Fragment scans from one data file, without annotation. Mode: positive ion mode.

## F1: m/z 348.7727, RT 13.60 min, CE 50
100.1122:100 182.1540:36 55.0543:18 141.1148:15 83.0856:14 209.1649:14 111.0441:13 100.0757:12 210.1490:9 82.0652:9 199.1805:9 128.0705:6 101.1155:6 343.3071:6 83.0492:5 227.1757:4 110.0601:4 183.1573:3 117.1386:3 226.1915:2 213.1779:2 126.0913:2 112.0756:2 308.2335:2 57.0699:2 98.0964:2 210.1679:2 139.0865:2 326.2797:1 140.0707:1 67.0542:1 70.0651:1 129.0545:1 84.9597:1

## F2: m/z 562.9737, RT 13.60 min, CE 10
562.9733:100 556.9702:37 557.3045:34 560.2875:33 435.2397:31 460.2478:19 320.1946:19 524.7690:15 409.7236:14 560.7887:14 244.1653:14 384.7163:14 557.6393:13 435.7413:11 460.7494:10 285.1775:10 86.0960:9 410.2248:7 515.7633:7 375.7108:6 525.2717:6 320.6961:6 451.2418:6 557.9736:5 561.2903:5 385.2174:4 516.2655:3 550.9668:2 358.2086:2 395.7267:1 491.7812:1 102.0543:1 231.0971:1 549.0422:1 74.0597:1

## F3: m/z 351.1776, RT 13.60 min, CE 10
351.1774:100 335.1391:1

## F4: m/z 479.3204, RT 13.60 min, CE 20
479.3198:100 425.2615:1 70.0652:1

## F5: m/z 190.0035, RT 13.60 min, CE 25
166.9875:100 149.0233:61 148.9770:41 88.9527:17 84.9598:12 56.9649:7 139.9822:6 130.9664:6 166.0291:6 106.9632:5 165.0070:5 105.9630:5 90.9477:4 185.0118:4 167.9510:4 190.0035:4 140.0298:4 131.9743:4 116.9663:4 166.9431:4 102.9703:4 120.0808:3 125.9610:3 108.9043:3 106.9045:3 108.9583:3 167.9767:3 119.0016:3 121.0284:3 142.9939:3 143.9270:3 183.0177:3 124.9732:3 130.0652:3 166.0025:3 121.9727:3

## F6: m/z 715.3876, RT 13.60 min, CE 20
201.1226:100 455.7526:79 173.1277:70 607.9975:57 607.6632:56 491.2712:54 428.2497:48 228.1336:47 519.7819:44 456.2541:38 300.1911:34 608.3314:32 420.2338:31 491.7727:28 72.0800:26 520.2833:24 627.0048:20 626.6705:19 70.0644:18 608.6649:15 611.3141:14 420.7353:13 197.1277:13 353.2177:12 169.1328:12 617.8426:11 296.1962:11 456.7555:10 627.3393:10 429.2529:10 483.2553:10 254.1492:9 202.1262:9 554.2927:9 667.3766:8 509.2669:8

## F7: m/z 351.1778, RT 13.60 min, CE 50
255.1355:100 303.1566:89 70.0653:18 256.1388:10 304.1600:10 193.0835:5 159.0917:4 273.1460:3 72.0809:3 132.0809:3 351.1773:2 120.0808:2 144.0808:2 84.9598:2 71.0686:2 146.0600:1 56.9650:1 60.0445:1 130.0652:1

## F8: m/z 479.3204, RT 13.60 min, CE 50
479.3200:100 70.0652:6 112.0868:1 461.3091:1 72.0807:1 195.1127:1 110.0710:1

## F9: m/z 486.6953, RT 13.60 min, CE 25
486.6950:100 430.1531:37 86.0967:27 430.6543:15 378.6581:9 217.0821:9 189.0870:9 477.6899:5 407.1503:4 431.1552:3 379.1595:3 288.1191:3 60.0446:2 132.1019:2 471.6898:2 478.1909:2 322.1154:2 421.1475:1 415.1462:1 201.0870:1 72.0809:1 407.6521:1 143.1179:1 472.1904:1 374.1127:1 154.0497:1

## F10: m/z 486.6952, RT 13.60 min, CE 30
86.0967:100 430.1531:52 486.6949:42 189.0872:32 217.0820:25 430.6551:22 378.6585:14 60.0448:10 154.0501:8 171.0766:8 407.1511:7 288.1192:6 132.1020:6 374.1144:6 421.1480:5 477.6906:5 126.0550:5 102.0551:4 415.1492:4 70.0653:4 87.0999:4 471.6904:4 472.1359:4 201.1237:3 201.0872:3 322.1152:3 245.1863:3 439.8434:3 431.1573:2 379.1595:1 173.1286:1 84.0446:1 407.6517:1 144.0656:1 392.1461:1 218.0865:1

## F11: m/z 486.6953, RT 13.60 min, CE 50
86.0968:100 60.0448:43 126.0552:27 189.0872:23 102.0553:20 154.0501:15 84.0448:12 217.0820:10 171.0767:10 411.1908:8 144.0659:8 396.1085:7 472.1345:7 70.0655:6 442.1237:5 397.1045:5 324.1236:4 350.1028:4 87.0556:4 110.0715:4 132.1021:4 424.1142:4 173.1286:4 316.1180:4 413.1353:4 87.1000:4 465.2024:4 367.0930:3 173.0921:3 98.0603:3 468.1403:3 454.1247:3 85.0287:3 155.0817:3 274.0712:2 314.0666:2

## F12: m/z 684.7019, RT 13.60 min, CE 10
685.0352:100 684.7011:91

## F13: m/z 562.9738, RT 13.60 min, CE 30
86.0963:100 102.0548:41 244.1654:39 74.0599:37 325.1869:37 70.0650:30 396.1515:25 231.0973:25 84.0443:23 110.0711:23 358.2084:19 197.1283:15 285.1780:14 203.1024:13 211.1440:12 341.1815:11 310.2124:11 226.1548:10 378.1403:9 183.1489:8 169.1335:8 213.0868:7 396.2250:6 129.1019:6 471.2928:6 84.0805:5 147.1124:5 320.1946:4 56.0492:4 326.1900:4 451.2430:4 141.1020:4 215.1388:4 313.1862:4 302.1346:3 274.1387:3

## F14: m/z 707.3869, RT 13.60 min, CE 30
129.1024:100 201.0871:84 86.0967:68 173.0922:62 84.0811:25 260.1968:23 240.1342:23 242.1499:16 102.0551:15 101.0711:11 155.0817:11 314.1714:10 132.1021:10 110.0714:9 202.0908:7 84.0445:6 131.1180:6 371.1927:5 258.1085:5 130.1057:5 258.1449:5 225.1233:4 389.2399:4 87.1000:4 215.1394:4 174.0954:4 331.1976:4 267.1088:3 243.1701:3 184.0735:3 147.1130:2 261.1997:1 442.2308:1 222.1241:1 380.1925:1 517.2963:1

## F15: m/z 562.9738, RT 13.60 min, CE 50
70.0649:100 110.0711:80 86.0962:62 244.1654:42 183.1490:31 84.0442:29 169.1333:24 378.1403:23 102.0548:21 396.1508:21 74.0598:20 197.1283:19 211.1438:16 84.0806:15 129.1020:14 147.1126:13 325.1868:12 235.1185:10 226.1549:8 56.0492:8 203.1026:8 231.0971:7 130.0859:7 316.1766:7 341.1817:6 156.0765:6 296.1603:6 249.0979:5 310.2123:5 360.1302:5 267.1086:5 195.0759:5 141.1019:5 350.1456:5 358.2086:5 245.1686:4

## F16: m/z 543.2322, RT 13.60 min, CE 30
497.2266:100 498.2299:14 277.0960:8 453.2002:7 303.1117:5 70.0652:5 321.1218:4 409.1738:2 365.1482:2 89.0595:2 347.1381:2 80.9477:2 233.0694:2 251.0798:2 86.0964:2 84.9112:1 500.3077:1

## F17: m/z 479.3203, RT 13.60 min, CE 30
479.3199:100 70.0652:1 89.0597:1

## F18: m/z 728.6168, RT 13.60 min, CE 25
201.1233:100 173.1284:97 707.3582:84 156.0893:74 707.1082:65 228.1342:61 707.6085:56 707.8576:39 72.0809:39 706.8568:36 128.0944:35 718.1104:28 717.8584:28 455.7528:27 300.1917:26 420.2350:21 699.6169:20 70.0653:19 691.1206:17 699.1180:17 690.8699:15 718.3594:14 197.1283:14 717.6101:14 596.6274:13 699.3643:12 728.6260:12 483.2580:12 428.2513:12 698.8665:12 254.1498:11 169.1335:11 628.3173:11 718.6129:11 615.6334:11 596.2917:11

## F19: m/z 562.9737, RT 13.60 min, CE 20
86.0961:100 102.0546:49 231.0972:43 74.0597:37 320.1947:31 285.1774:27 244.1651:26 557.3052:23 556.9697:21 451.2409:21 435.2396:20 325.1868:19 551.3026:18 203.1022:16 409.7242:16 515.7645:15 550.9667:14 213.0867:14 358.2088:13 460.2479:13 84.0439:12 302.1343:11 442.2371:11 451.7437:11 435.7419:10 396.1510:10 197.1282:10 551.6353:10 353.1817:9 460.7499:8 395.7265:8 516.2665:8 215.1386:7 70.0647:7 524.7688:7 442.7408:7

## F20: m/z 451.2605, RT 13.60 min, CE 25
159.0917:100 129.1024:62 170.0601:55 230.1289:51 130.0652:42 258.1236:35 246.1809:31 240.1339:29 72.0810:26 241.0971:25 132.0808:23 375.2238:19 86.0966:18 158.0964:17 298.1187:17 213.1022:13 258.1451:11 315.1452:10 118.0863:10 357.2131:9 353.2694:9 84.0808:9 160.0951:8 231.1324:8 399.2238:7 270.1814:7 229.1184:7 185.1075:7 411.2026:6 279.2309:5 187.0863:5 259.1268:5 317.1972:5 242.1001:4 270.1237:4 310.8902:4

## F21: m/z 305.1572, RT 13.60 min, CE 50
240.9642:100 242.9435:60 84.9587:56 305.1570:36 258.9749:30 163.8847:20 260.9543:18 56.9637:13 102.9693:12 241.9644:9 181.8955:8 265.9599:8 180.8875:7 182.8380:6 111.8681:6 55.9331:6 226.8930:5 120.9798:5 191.8800:5 225.9409:4 243.9436:4 176.9375:4 222.9537:4 93.0687:4 244.9228:4 208.8824:3 263.9805:3 91.0529:3 148.8981:3 67.0529:3 81.0686:3 79.0530:3 259.9752:2 105.0687:2 166.9087:2 55.0529:2

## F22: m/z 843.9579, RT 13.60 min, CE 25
396.1512:100 244.1654:80 110.0711:65 378.1405:41 397.1540:16 358.2080:14 325.1875:14 70.0649:12 226.1547:10 156.0763:9 341.1813:8 197.1282:7 129.1021:7 235.1188:7 147.1122:7 310.2124:6 267.1087:6 169.1332:6 379.1423:6 568.3458:5 843.9571:5 350.1458:5 295.1034:5 84.0804:4 592.2704:3 551.3217:3 245.1684:1 211.1436:1 834.9563:1

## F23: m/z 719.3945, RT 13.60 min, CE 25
70.0653:100 173.1284:94 72.0809:65 201.1235:58 169.1336:44 197.1286:40 228.1344:26 254.1499:22 300.1920:18 155.0814:18 101.0708:17 514.2727:15 513.9400:12 226.1541:11 420.2341:10 117.1022:10 483.2557:9 202.1272:9 325.2223:8 185.0920:8 612.6710:8 266.1496:8 174.1320:8 296.1964:8 412.2195:7 455.2620:7 249.8046:7 452.2172:7 136.0756:7 115.0862:7 568.3046:7 128.0943:7 384.7161:7 288.6878:7 580.9276:7 200.1029:6

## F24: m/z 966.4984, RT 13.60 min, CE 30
72.0809:100 228.1341:72 101.0710:53 256.1654:52 201.1233:49 157.0971:41 173.1284:32 129.1022:27 117.1022:25 211.1440:20 273.1920:19 84.0445:15 300.1918:13 70.0652:8 211.1076:6 384.2231:6 155.0815:6 285.1555:5 254.1499:5 317.2182:5 229.1379:5 257.1690:5 238.1548:5 73.0841:4 202.1268:4 208.1078:4 80.9479:3 337.1871:3 311.1708:3 422.2033:3 274.1952:3 55.0542:3 365.1814:3 428.2502:2 355.1975:2 301.1943:2

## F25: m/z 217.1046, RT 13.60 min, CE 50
150.9840:100 55.9343:49 170.9950:49 57.9348:45 56.9648:44 91.0542:40 70.0651:36 84.0808:31 126.0913:26 152.9843:26 90.9477:22 55.0542:22 79.0543:19 105.0699:18 114.9714:17 84.9596:17 71.0490:17 105.0333:16 83.0490:14 67.0541:14 95.0490:10 144.0806:10 194.9432:10 72.0806:10 72.9370:9 93.0697:9 81.0334:9 74.9308:9 198.1123:8 119.0853:8 130.0650:8 120.0805:8 81.0697:8 117.0699:8 116.9717:7 128.0618:7

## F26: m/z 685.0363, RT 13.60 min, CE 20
685.0356:100 445.7207:4 576.3266:2 575.9926:2 327.1323:2 567.9957:2 299.1377:2 446.2231:2 568.3276:1 201.1212:1 576.6617:1 666.2854:1 558.2939:1 226.1529:1 173.1259:1 455.7528:1 491.2700:1 428.2490:1 587.0012:1 440.2168:1 135.0003:1 420.2319:1 228.1322:1 581.8338:1

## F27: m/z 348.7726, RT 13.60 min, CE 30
227.1753:100 343.3066:98 210.1488:96 276.7277:59 213.1778:45 100.1121:37 128.0705:23 182.1540:22 277.2294:17 326.2800:16 285.2407:16 344.3098:14 209.1646:13 111.0440:13 100.0757:9 211.1522:9 110.0600:8 267.7221:6 83.0855:6 82.0650:5 164.1452:4 140.0704:4 117.1385:4 218.1702:4 244.2016:4 228.1782:4 228.1589:3 226.1913:3 285.7424:3 55.0541:3 336.2282:3 327.2831:3 172.1569:3 337.2122:2 340.2594:2 70.0651:2

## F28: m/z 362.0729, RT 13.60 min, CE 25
167.0703:100 293.8995:55 252.8730:45 70.0653:33 153.9992:31 250.8235:22 120.0809:20 275.8889:20 294.8133:19 338.8030:19 338.8400:15 320.8304:14 209.0808:14 334.8063:12 84.9599:11 213.0035:11 310.8455:10 60.0445:10 276.8023:9 223.0418:9 264.9796:9 165.0910:8 136.9725:8 155.0813:8 191.0704:7 297.8470:7 241.0529:6 221.9148:6 249.9098:6 322.0069:6 266.8188:5 292.8362:5 139.0753:5 280.8693:5 307.8211:5 178.2302:5

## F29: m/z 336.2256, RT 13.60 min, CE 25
336.2256:100 149.0233:2 313.2042:1 271.9980:1 80.9477:1 248.9004:1 95.0855:1 81.0696:1 290.0081:1

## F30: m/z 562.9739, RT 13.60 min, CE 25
86.0962:100 102.0547:50 74.0598:35 244.1651:34 231.0973:34 325.1864:27 285.1775:22 84.0442:18 358.2081:17 70.0649:16 396.1519:16 203.1024:15 451.2420:13 213.0867:12 320.1944:11 197.1279:10 110.0709:10 353.1821:7 396.2251:7 302.1346:7 378.1407:7 341.1816:7 320.6965:6 550.9662:6 310.2125:6 442.2371:6 226.1548:6 211.1439:5 460.2473:5 471.2926:5 87.0994:5 435.2400:4 129.1016:4 215.1388:4 515.7634:4 326.1902:4

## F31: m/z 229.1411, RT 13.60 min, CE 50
56.9642:100 84.9592:49 88.9521:38 55.9338:37 91.0538:22 120.9645:21 90.9473:18 118.9669:16 182.9262:15 72.9366:13 55.0536:13 132.9282:13 134.0121:13 150.9388:12 102.9698:12 116.9714:11 115.9637:10 70.0646:10 57.0692:10 106.9626:10 164.9154:9 60.9570:9 67.0536:9 74.9369:9 92.9476:8 113.9631:7 130.0646:7 131.9738:7 116.0014:7 58.9598:7 121.9722:7 106.0645:7 56.9342:7 168.9493:6 81.0692:6 108.9577:6

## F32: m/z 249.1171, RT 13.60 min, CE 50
163.0277:100 207.0540:90 203.9383:49 233.0696:46 161.0646:40 56.9647:39 139.0515:37 119.0015:34 189.0434:31 181.0383:29 137.0120:23 183.0777:17 126.0436:16 185.9277:14 145.0171:12 84.9596:12 100.9909:10 226.9543:10 55.9343:7 152.0592:7 205.0909:6 161.0121:6 89.0596:6 132.9820:5 174.0725:5 208.0574:5 208.9438:5 166.8664:4 71.0490:4 205.0384:4 91.0541:4 57.0698:4 186.9355:4 79.0541:4 117.0383:3 231.0540:3

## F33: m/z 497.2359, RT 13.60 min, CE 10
497.2347:100 496.3395:1

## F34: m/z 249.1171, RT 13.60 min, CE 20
249.1172:100 227.1040:5 226.9543:4 208.9438:2 203.9384:1 226.9229:1

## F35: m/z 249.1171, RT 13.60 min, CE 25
249.1172:100 227.1040:20 226.9543:5 205.0908:3 208.9438:3 203.9384:2 183.0778:2 161.0646:1 89.0596:1 233.0698:1 226.9230:1 185.9276:1 193.1223:1 196.0856:1

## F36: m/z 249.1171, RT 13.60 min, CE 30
249.1172:100 227.1040:61 205.0909:18 183.0778:10 233.0697:8 226.9544:8 161.0646:7 203.9384:5 89.0597:5 208.9438:5 207.0540:4 196.0856:3 174.0724:3 193.1223:2 218.0987:2 132.9820:2 185.9277:2 189.0435:1 230.1382:1 152.0593:1 139.0514:1 228.1066:1 163.0277:1 226.9228:1 84.9595:1 166.8664:1

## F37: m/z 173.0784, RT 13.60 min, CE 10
173.0784:100 148.9769:13 150.0140:5 149.9403:3 130.9663:2 166.9876:1 149.9785:1 131.9297:1 131.9741:1

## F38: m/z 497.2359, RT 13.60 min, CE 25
497.2348:100 184.0728:1 277.0954:1 104.1063:1 453.2003:1

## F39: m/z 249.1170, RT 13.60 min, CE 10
249.1171:100 226.9543:3 208.9438:1 158.9976:1

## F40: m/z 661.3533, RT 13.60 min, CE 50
110.0714:100 86.0966:86 129.1024:53 84.0810:45 70.0654:26 169.0973:22 368.1564:17 223.1554:16 141.1024:15 251.1504:15 132.1021:15 84.0446:15 102.0551:13 74.0603:10 201.1235:10 140.0707:8 249.0984:8 240.1344:7 178.1340:7 267.1089:6 203.1027:6 284.1606:6 350.1459:6 282.1813:5 111.0747:5 306.1198:5 155.1181:5 156.0768:5 87.0999:4 56.0496:4 60.0445:4 88.0394:4 189.0871:4 221.1035:4 199.0716:4 183.1129:4

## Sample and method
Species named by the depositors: Homo sapiens
Project: Recurrent unidentified spectra of human plasma (consensus spectra)
